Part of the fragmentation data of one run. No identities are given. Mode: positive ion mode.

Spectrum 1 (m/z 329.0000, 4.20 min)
|mz|relative abundance %|
|:---|:---|
|99.014|3|
|133.084|8|
|134.040|4|
|134.953|4|
|150.933|2|
|174.983|11|
|177.058|10|
|178.095|4|
|179.176|2|
|185.018|2|
|187.109|2|
|221.150|2|
|222.072|5|
|229.184|3|
|240.107|2|
|241.146|2|
|251.038|49|
|252.956|100|
|255.149|3|
|266.222|3|
|269.043|4|
|273.141|3|
|281.105|5|
|282.206|5|
|283.162|4|
|284.150|3|
|285.141|3|
|293.211|4|
|301.277|2|
|310.141|15|
|311.140|52|
|312.118|27|
|319.331|2|

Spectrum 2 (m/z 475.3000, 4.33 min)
|mz|relative abundance %|
|:---|:---|
|363.132|16|
|415.262|4|
|416.221|15|
|419.205|100|
|420.224|3|
|431.184|3|
|432.308|2|
|440.255|3|
|445.149|12|
|457.148|26|
|458.215|27|
|466.273|7|
|466.896|2|

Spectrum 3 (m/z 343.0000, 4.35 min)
|mz|relative abundance %|
|:---|:---|
|239.208|3|
|240.210|36|
|243.113|9|
|269.139|4|
|296.365|2|
|297.160|3|
|299.111|3|
|307.170|3|
|313.017|25|
|313.826|2|
|315.241|2|
|321.818|2|
|324.196|11|
|325.181|64|
|326.214|25|
|326.964|100|
|327.966|3|
|333.911|2|
|339.284|2|

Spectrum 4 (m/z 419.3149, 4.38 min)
|mz|relative abundance %|
|:---|:---|
|127.088|14|
|149.064|4|
|269.090|3|
|275.046|29|
|293.212|6|
|303.173|2|
|304.999|3|
|314.211|3|
|344.232|3|
|359.214|5|
|363.147|45|
|373.277|3|
|375.175|3|
|377.101|3|
|377.875|2|
|383.247|5|
|389.129|23|
|389.766|4|
|391.224|5|
|393.847|3|
|401.147|100|
|402.109|51|
|403.072|7|
|403.978|3|
|407.793|2|
|409.951|14|
|410.859|10|

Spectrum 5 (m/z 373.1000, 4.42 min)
|mz|relative abundance %|
|:---|:---|
|90.948|2|
|91.057|22|
|93.054|4|
|111.043|2|
|166.800|2|
|172.110|2|
|214.060|2|
|216.948|2|
|231.105|2|
|264.952|3|
|266.984|3|
|268.993|7|
|270.974|9|
|283.048|6|
|285.009|23|
|286.008|15|
|287.006|100|
|301.056|8|
|347.745|3|
|353.966|3|
|357.066|10|

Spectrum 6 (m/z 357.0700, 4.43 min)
|mz|relative abundance %|
|:---|:---|
|91.057|21|
|93.054|4|
|268.979|3|
|268.996|3|
|269.977|2|
|270.974|7|
|285.009|31|
|286.009|25|
|287.006|100|
|341.035|4|
|357.067|89|

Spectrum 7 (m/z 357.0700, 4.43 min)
|mz|relative abundance %|
|:---|:---|
|135.012|5|
|206.908|2|
|266.962|26|
|267.956|25|
|268.957|100|
|271.096|4|
|284.996|4|
|286.007|2|
|287.003|13|
|339.218|8|
|340.104|3|
|341.019|9|

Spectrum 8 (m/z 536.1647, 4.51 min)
|mz|relative abundance %|
|:---|:---|
|149.045|42|
|167.055|14|
|221.084|9|
|223.063|9|
|225.043|4|
|239.094|6|
|281.051|59|
|299.061|100|
|326.965|3|
|341.017|7|
|344.976|26|
|359.028|15|
|415.036|33|
|520.916|3|

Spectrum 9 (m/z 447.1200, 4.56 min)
|mz|relative abundance %|
|:---|:---|
|91.057|10|
|107.086|7|
|135.080|29|
|137.157|3|
|149.044|29|
|150.043|5|
|151.041|11|
|151.073|3|
|167.055|8|
|174.938|7|
|177.113|3|
|225.044|8|
|227.039|6|
|249.146|4|
|296.190|4|
|304.344|3|
|326.986|9|
|341.017|5|
|342.016|7|
|343.015|42|
|359.028|22|
|360.028|15|
|361.025|100|
|387.134|7|
|424.727|3|

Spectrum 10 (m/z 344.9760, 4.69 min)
|mz|relative abundance %|
|:---|:---|
|309.241|3|
|313.185|4|
|326.126|12|
|327.109|100|
|328.182|37|
|328.957|11|
|339.872|2|

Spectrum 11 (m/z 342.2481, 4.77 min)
|mz|relative abundance %|
|:---|:---|
|239.208|3|
|295.192|8|
|296.169|12|
|298.142|2|
|307.196|3|
|313.072|5|
|324.098|22|
|325.166|100|
|326.078|6|
|326.947|26|
|333.082|2|

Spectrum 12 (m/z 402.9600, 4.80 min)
|mz|relative abundance %|
|:---|:---|
|187.142|6|
|221.262|2|
|249.256|3|
|270.318|2|
|275.326|3|
|283.229|16|
|289.352|5|
|293.270|3|
|297.205|5|
|303.124|5|
|316.300|3|
|326.024|3|
|327.232|5|
|331.155|4|
|338.157|2|
|341.308|5|
|342.040|3|
|343.129|7|
|347.282|4|
|355.257|3|
|356.295|7|
|357.241|18|
|359.206|5|
|360.214|3|
|362.116|4|
|367.296|10|
|368.224|3|
|373.191|9|
|384.167|25|
|385.187|100|
|386.116|56|
|387.034|16|
|387.899|47|
|389.125|3|
|393.982|25|
|394.761|5|

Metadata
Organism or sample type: Homo sapiens
Instrument: LTQ Orbitrap Velos
Preparation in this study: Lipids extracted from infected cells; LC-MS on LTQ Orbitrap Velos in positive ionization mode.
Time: 12 h post-infection
Material: cells
Method: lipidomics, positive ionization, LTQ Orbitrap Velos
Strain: 2B4
Dose: MOI 5
Treatment: icSARS-CoV delta ORF6 mutant infection
Project: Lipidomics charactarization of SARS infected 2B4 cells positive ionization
